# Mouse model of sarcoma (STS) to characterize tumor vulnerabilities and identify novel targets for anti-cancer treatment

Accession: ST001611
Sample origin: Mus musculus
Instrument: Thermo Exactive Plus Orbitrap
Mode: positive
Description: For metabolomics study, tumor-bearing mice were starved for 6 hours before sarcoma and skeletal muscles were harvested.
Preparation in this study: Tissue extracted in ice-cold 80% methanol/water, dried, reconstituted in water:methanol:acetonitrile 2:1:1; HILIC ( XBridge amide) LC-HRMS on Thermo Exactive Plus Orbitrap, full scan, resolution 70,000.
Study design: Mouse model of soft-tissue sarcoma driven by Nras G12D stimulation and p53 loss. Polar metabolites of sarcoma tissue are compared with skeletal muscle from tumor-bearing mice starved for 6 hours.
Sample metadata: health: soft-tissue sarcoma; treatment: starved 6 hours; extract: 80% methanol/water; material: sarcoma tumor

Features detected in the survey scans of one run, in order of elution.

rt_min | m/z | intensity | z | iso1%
2.78 | 621.304 | 3.3e4 | - | -
2.78 | 826.537 | 3.2e4 | - | -
2.78 | 262.103 | 3.0e4 | - | -
2.78 | 168.123 | 2.8e4 | - | -
2.78 | 189.039 | 2.8e4 | - | -
2.78 | 209.165 | 2.5e4 | - | -
2.78 | 165.022 | 2.3e4 | - | -
2.78 | 154.045 | 2.2e4 | - | -
2.80 | 343.296 | 2.5e5 | 1 | 18
2.80 | 121.040 | 2.0e5 | - | -
2.80 | 528.309 | 1.7e5 | 1 | 30
2.80 | 106.032 | 8.0e4 | - | -
2.80 | 476.307 | 7.4e4 | - | -
2.80 | 435.395 | 5.3e4 | - | -
2.80 | 240.232 | 4.4e4 | - | -
2.80 | 725.398 | 4.0e4 | - | -
2.80 | 175.108 | 3.8e4 | - | -
2.80 | 137.046 | 3.5e4 | - | -
2.80 | 543.327 | 3.4e4 | - | -
2.80 | 170.118 | 2.7e4 | - | -
2.80 | 753.428 | 1.8e4 | - | -
2.82 | 548.276 | 1.0e5 | - | -
2.82 | 356.280 | 6.9e4 | - | -
2.82 | 185.129 | 5.4e4 | - | -
2.82 | 283.283 | 1.8e4 | - | -
2.84 | 302.215 | 1.7e5 | - | -
2.84 | 148.043 | 1.3e5 | - | -
2.84 | 104.992 | 6.9e4 | - | -
2.84 | 82.537 | 5.5e4 | - | -
2.84 | 486.296 | 4.6e4 | - | -
2.84 | 165.051 | 4.6e4 | - | -
2.84 | 182.030 | 3.2e4 | - | -
2.84 | 564.359 | 2.8e4 | - | -
2.84 | 70.065 | 2.1e4 | - | -
2.86 | 173.129 | 4.7e5 | 1 | 8
2.86 | 250.094 | 2.4e5 | 1 | 13
2.86 | 462.298 | 2.4e5 | 1 | 23
2.86 | 366.264 | 2.1e5 | 1 | 24
2.86 | 470.385 | 1.6e5 | 1 | 31
2.86 | 452.313 | 1.1e5 | - | -
2.86 | 364.191 | 1.1e5 | 1 | 29
2.86 | 125.000 | 1.0e5 | - | -
2.86 | 542.323 | 9.9e4 | - | -
2.86 | 583.324 | 9.5e4 | 1 | 29
2.86 | 550.388 | 7.3e4 | 1 | 33
2.86 | 131.118 | 6.6e4 | - | -
2.86 | 152.047 | 6.1e4 | - | -
2.86 | 601.335 | 5.8e4 | - | -
2.86 | 488.312 | 5.3e4 | - | -
2.86 | 392.288 | 4.3e4 | - | -
2.86 | 524.275 | 3.5e4 | - | -
2.86 | 528.426 | 3.3e4 | - | -
2.86 | 221.020 | 2.8e4 | - | -
2.86 | 820.549 | 2.6e4 | - | -
2.86 | 75.055 | 2.4e4 | - | -
2.86 | 171.138 | 2.0e4 | - | -
2.88 | 288.290 | 2.1e5 | 1 | 22
2.88 | 468.369 | 2.0e5 | 1 | 31
2.88 | 460.280 | 1.2e5 | - | -
2.88 | 368.154 | 5.1e4 | - | -
2.88 | 774.564 | 4.2e4 | - | -
2.88 | 394.301 | 3.2e4 | - | -
2.88 | 397.379 | 3.0e4 | - | -
2.88 | 156.158 | 2.2e4 | - | -
2.90 | 292.264 | 3.6e4 | - | -
2.90 | 150.027 | 2.9e4 | - | -
2.90 | 271.177 | 2.3e4 | - | -
2.90 | 243.098 | 2.1e4 | - | -
2.90 | 178.123 | 1.9e4 | - | -
2.92 | 127.050 | 4.8e5 | 1 | 6
2.92 | 546.354 | 4.7e5 | 1 | 28
2.92 | 444.370 | 3.4e5 | 1 | 35
2.92 | 478.293 | 2.8e5 | 1 | 31
2.92 | 278.248 | 2.0e5 | 1 | 20
2.92 | 131.091 | 6.4e4 | - | -
2.92 | 130.086 | 4.1e4 | - | -
2.92 | 398.241 | 3.9e4 | - | -
2.92 | 852.553 | 3.5e4 | - | -
2.92 | 264.232 | 3.5e4 | - | -
2.92 | 113.035 | 3.4e4 | - | -
2.92 | 273.167 | 2.9e4 | - | -
2.92 | 329.230 | 2.3e4 | - | -
2.92 | 199.966 | 2.2e4 | - | -
2.92 | 306.279 | 2.1e4 | - | -
2.92 | 131.342 | 1.9e4 | - | -
2.94 | 802.538 | 1.3e5 | - | -
2.94 | 552.403 | 7.5e4 | 1 | 29
2.94 | 538.387 | 6.6e4 | 1 | 36
2.94 | 702.214 | 5.6e4 | 1 | 48
2.94 | 562.327 | 5.1e4 | - | -
2.94 | 752.522 | 4.6e4 | - | -
2.94 | 345.204 | 3.7e4 | - | -
2.94 | 219.116 | 3.6e4 | - | -
2.94 | 265.080 | 3.3e4 | - | -
2.94 | 466.352 | 3.0e4 | - | -
2.94 | 225.196 | 2.8e4 | - | -
2.94 | 357.218 | 2.2e4 | - | -
2.94 | 113.071 | 1.9e4 | - | -
2.96 | 508.341 | 8.0e4 | 1 | 41
2.96 | 478.330 | 7.6e4 | - | -
2.98 | 508.376 | 2.5e5 | 1 | 30
2.98 | 124.084 | 1.1e5 | - | -
2.98 | 340.249 | 7.9e4 | 1 | 25
2.98 | 124.335 | 3.4e4 | - | -
2.98 | 142.098 | 2.9e4 | - | -
2.98 | 71.071 | 2.3e4 | - | -
2.98 | 330.264 | 1.9e4 | - | -
3.00 | 534.296 | 1.0e5 | 1 | 28
3.00 | 316.321 | 6.3e4 | - | -
3.00 | 341.305 | 2.8e4 | - | -
3.00 | 170.013 | 2.6e4 | - | -
3.00 | 773.552 | 1.8e4 | - | -
3.02 | 428.338 | 3.3e4 | - | -
3.02 | 182.191 | 2.1e4 | - | -
3.04 | 480.309 | 4.3e5 | 1 | 27
3.04 | 504.307 | 7.5e4 | 1 | 25
3.04 | 136.024 | 1.8e4 | - | -
3.06 | 388.227 | 3.9e5 | 1 | 30
3.06 | 438.322 | 1.2e5 | 1 | 26
3.06 | 510.393 | 9.4e4 | 1 | 29
3.06 | 803.542 | 6.1e4 | - | -
3.06 | 276.199 | 5.8e4 | - | -
3.06 | 188.023 | 5.1e4 | - | -
3.06 | 516.306 | 4.4e4 | - | -
3.06 | 282.110 | 4.1e4 | - | -
3.06 | 772.549 | 3.4e4 | - | -
3.06 | 492.309 | 3.0e4 | - | -
3.06 | 143.082 | 2.8e4 | - | -
3.06 | 737.433 | 2.7e4 | - | -
3.06 | 169.028 | 2.5e4 | - | -
3.06 | 478.328 | 2.5e4 | - | -
3.06 | 197.165 | 2.0e4 | - | -
3.06 | 796.548 | 1.9e4 | - | -
3.06 | 206.034 | 1.9e4 | - | -
3.08 | 154.050 | 4.7e5 | 1 | 7
3.08 | 828.554 | 4.3e5 | 1 | 49
3.08 | 136.039 | 3.1e5 | 1 | 8
3.08 | 135.003 | 1.9e5 | - | -
3.08 | 786.507 | 1.0e5 | 1 | 49
3.08 | 195.062 | 7.9e4 | - | -
3.08 | 334.176 | 6.7e4 | - | -
3.08 | 151.062 | 6.3e4 | - | -
3.08 | 411.431 | 4.9e4 | 1 | 42
3.08 | 822.564 | 3.9e4 | 1 | 46
3.08 | 570.342 | 3.9e4 | 1 | 33
3.08 | 172.046 | 3.7e4 | - | -
3.08 | 399.347 | 3.4e4 | - | -
3.08 | 798.564 | 3.3e4 | - | -
3.08 | 213.091 | 3.2e4 | - | -
3.08 | 271.075 | 3.0e4 | - | -
3.08 | 241.093 | 2.9e4 | - | -
3.08 | 158.013 | 2.4e4 | - | -
3.08 | 150.055 | 2.4e4 | - | -
3.08 | 314.984 | 2.0e4 | - | -
3.08 | 213.072 | 2.0e4 | - | -
3.08 | 142.017 | 2.0e4 | - | -
3.08 | 99.092 | 1.9e4 | - | -
3.10 | 468.309 | 1.8e5 | 1 | 23
3.10 | 175.048 | 1.2e5 | - | -
3.10 | 476.276 | 7.1e4 | 1 | 24
3.10 | 204.123 | 6.4e4 | - | -
3.10 | 183.113 | 5.7e4 | - | -
3.10 | 363.238 | 4.4e4 | - | -
3.10 | 313.274 | 2.3e4 | - | -
3.10 | 108.044 | 2.1e4 | - | -
3.12 | 274.184 | 1.3e5 | 1 | 13
3.12 | 142.035 | 7.8e4 | - | -
3.12 | 120.066 | 4.1e4 | - | -
3.12 | 328.248 | 2.4e4 | - | -
3.12 | 436.283 | 2.2e4 | - | -
3.12 | 263.143 | 2.2e4 | - | -
3.14 | 182.048 | 9.1e4 | - | -
3.14 | 362.987 | 5.4e4 | 2 | 49
3.14 | 878.570 | 5.3e4 | 1 | 48
3.14 | 468.345 | 4.0e4 | - | -
3.14 | 452.278 | 3.9e4 | - | -
3.14 | 111.067 | 3.5e4 | - | -
3.14 | 211.039 | 2.7e4 | - | -
3.14 | 127.087 | 2.5e4 | - | -
3.14 | 237.124 | 2.5e4 | - | -
3.14 | 174.149 | 2.2e4 | - | -
3.14 | 388.355 | 2.0e4 | - | -
3.17 | 412.306 | 3.2e5 | 1 | 29
3.17 | 642.437 | 2.8e5 | 1 | 40
3.17 | 724.967 | 5.2e4 | 2 | 78
3.17 | 247.043 | 5.2e4 | - | -
3.17 | 265.155 | 3.8e4 | - | -
3.17 | 580.434 | 2.7e4 | - | -
3.17 | 154.086 | 2.0e4 | - | -
3.17 | 160.108 | 1.9e4 | - | -
3.17 | 836.519 | 1.9e4 | 1 | 63
3.19 | 134.081 | 1.3e5 | - | -
3.19 | 125.071 | 1.0e5 | - | -
3.19 | 245.186 | 6.9e4 | - | -
3.19 | 440.314 | 4.5e4 | - | -
3.19 | 229.155 | 3.0e4 | - | -
3.19 | 264.082 | 2.7e4 | - | -
3.19 | 214.068 | 2.4e4 | - | -
3.19 | 295.166 | 2.3e4 | - | -
3.19 | 87.055 | 1.8e4 | - | -
